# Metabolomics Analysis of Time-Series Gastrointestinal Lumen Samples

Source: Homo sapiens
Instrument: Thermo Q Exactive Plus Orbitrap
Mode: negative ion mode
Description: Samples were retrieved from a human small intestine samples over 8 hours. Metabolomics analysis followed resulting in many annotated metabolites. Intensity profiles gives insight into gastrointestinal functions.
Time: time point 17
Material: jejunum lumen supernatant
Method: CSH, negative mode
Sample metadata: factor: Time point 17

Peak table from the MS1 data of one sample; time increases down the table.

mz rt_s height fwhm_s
341.268 101 2.9e5 3
489.276 101 2.4e5 4
254.960 101 2.3e5 11
551.342 101 1.9e5 3
353.195 101 1.6e5 3
527.297 101 1.4e5 5
336.908 101 1.1e5 9
415.305 101 1.1e5 5
555.461 101 9.7e4 3
139.005 101 2.8e5 5
417.222 101 1.2e5 3
321.203 101 1.2e5 3
197.047 101 1.0e5 5
358.945 101 9.0e4 5
311.175 102 1.1e5 2
201.024 102 9.6e4 10
427.181 102 1.8e5 6
220.019 102 1.7e5 5
204.969 102 9.3e4 2
314.926 103 2.8e5 11
411.273 103 2.3e5 3
310.901 103 2.3e5 10
223.019 103 1.1e5 2
246.980 103 1.0e5 8
116.971 104 2.1e5 4
209.933 104 1.6e5 4
202.986 104 1.4e5 10
307.227 104 9.3e4 3
474.852 104 9.1e4 4
121.028 104 9.0e4 3
288.907 104 2.8e5 9
233.923 104 1.8e5 9
279.231 104 1.7e5 4
396.929 104 1.5e5 4
218.005 104 1.4e5 4
287.910 104 1.0e5 5
118.028 104 9.1e4 20
194.904 104 8.6e4 8
276.942 104 8.4e4 7
286.911 105 5.0e5 9
124.967 105 2.2e5 11
445.220 105 1.1e5 3
201.948 105 1.1e5 9
253.288 105 8.6e4 3
381.008 105 8.4e4 3
504.314 105 8.0e4 3
301.216 105 9.0e5 3
173.956 105 4.7e5 11
127.000 105 2.4e5 4
148.111 105 1.2e5 9
606.375 105 1.2e5 3
297.996 105 7.8e4 2
232.978 105 4.5e5 10
155.945 105 3.5e5 20
215.003 105 2.9e5 11
469.264 105 1.8e5 3
323.219 105 1.2e5 3
405.239 105 1.2e5 2
393.283 105 1.1e5 3
213.132 105 1.1e5 10
397.203 105 1.0e5 2
253.140 105 8.3e4 3
650.362 106 2.2e5 3
544.315 106 1.5e5 3
370.242 106 1.1e5 4
636.346 106 1.1e5 2
494.323 106 1.8e5 3
140.982 106 1.2e5 6
554.344 107 6.2e5 3
447.217 107 3.7e5 3
135.034 107 3.4e5 19
466.292 107 1.7e5 4
369.239 107 7.6e5 7
488.282 107 7.6e5 4
293.175 107 5.1e5 4
368.245 107 4.4e5 4
387.214 107 4.1e5 5
363.187 107 3.6e5 3
301.784 107 3.4e5 3
304.690 107 3.2e5 3
812.579 107 2.8e5 2
382.294 107 1.9e5 2
387.241 107 1.1e5 3
325.213 108 4.4e5 4
259.242 108 2.7e5 3
461.220 108 3.1e5 4
453.221 108 9.8e4 4
467.237 109 4.2e5 5
313.216 109 1.5e5 3
407.216 109 1.2e5 3
443.226 109 1.3e5 3
114.935 109 2.7e5 1
362.193 109 2.4e5 3
201.024 109 9.7e4 3
210.058 110 2.5e5 2
215.009 110 1.1e5 2
462.297 110 2.5e5 3
387.274 111 8.8e5 4
254.960 111 2.9e5 4
314.926 111 2.8e5 4
363.229 111 2.7e5 3
419.255 111 2.5e5 3
373.258 111 1.4e5 2
212.134 111 6.0e5 2
202.944 111 2.6e5 4
166.031 111 1.6e5 5
412.894 111 1.0e5 2
310.901 112 2.6e5 4
288.907 112 2.5e5 4
212.048 112 1.7e5 5
124.967 112 1.5e5 4
116.971 112 1.5e5 3
374.893 112 1.4e5 3
159.974 112 9.3e4 3
358.945 112 9.0e4 3
116.024 112 9.0e4 4
210.930 112 5.6e5 5
286.911 112 5.0e5 4
173.956 112 4.1e5 5
137.026 112 3.8e5 7
233.923 112 2.0e5 4
577.358 112 1.8e5 4
553.313 112 1.8e5 3
262.020 112 1.5e5 3
336.908 112 1.2e5 2
220.019 112 1.1e5 4
209.933 112 1.1e5 4
396.929 112 1.1e5 3
414.886 112 1.0e5 3
136.935 112 9.9e4 3
415.305 112 9.7e4 4
144.973 112 9.4e4 3
336.963 112 8.8e4 4
370.867 112 8.1e4 2
212.926 112 3.0e5 5
292.890 112 2.6e5 5
155.945 112 2.6e5 5
215.003 112 2.4e5 6
211.225 112 2.3e5 4
292.945 112 1.4e5 4
246.980 112 1.1e5 4
223.019 112 9.8e4 3
232.978 113 3.7e5 4
405.221 113 1.8e5 2
212.048 113 1.6e5 3
202.986 113 1.4e5 4
211.227 113 1.4e5 4
287.910 113 9.6e4 2
142.039 113 9.4e4 2
337.203 113 4.9e5 3
139.005 113 3.3e5 4
311.168 113 2.3e5 6
469.264 113 1.8e5 4
341.195 113 1.7e5 2
299.005 113 1.6e5 2
309.203 113 1.5e5 2
213.020 113 1.3e5 5
415.181 113 1.1e5 2
236.970 113 1.0e5 3
339.199 114 4.1e5 3
212.092 114 2.8e5 5
135.034 114 2.2e5 16
325.183 114 1.8e5 5
218.005 114 1.5e5 2
200.948 114 1.3e5 5
236.915 114 9.9e4 3
454.199 114 3.4e5 5
156.996 114 2.4e5 2
212.096 114 1.9e5 4
213.136 114 9.9e4 2
521.455 115 5.6e5 2
380.214 115 5.5e5 4
277.951 115 5.3e5 3
348.222 115 3.5e5 4
345.240 115 3.5e5 4
171.137 115 1.6e5 9
315.208 115 4.9e5 4
280.521 115 5.4e5 3
363.214 115 4.1e5 3
457.188 115 1.7e5 4
437.220 116 4.8e5 4
343.244 116 4.8e5 4
417.266 116 4.4e5 2
657.438 116 1.7e5 2
178.943 116 1.5e5 4
663.456 116 8.1e5 3
280.318 116 7.5e5 3
464.281 117 6.9e5 4
325.237 117 6.8e5 3
455.193 117 4.3e5 4
339.187 117 3.7e5 4
304.209 117 4.7e5 4
423.218 117 1.7e5 6
156.942 118 3.7e5 36
212.092 118 3.7e5 6
351.229 118 1.6e5 3
316.922 118 8.1e4 9
292.890 119 3.0e5 13
116.927 119 1.4e5 20
299.005 119 1.4e5 12
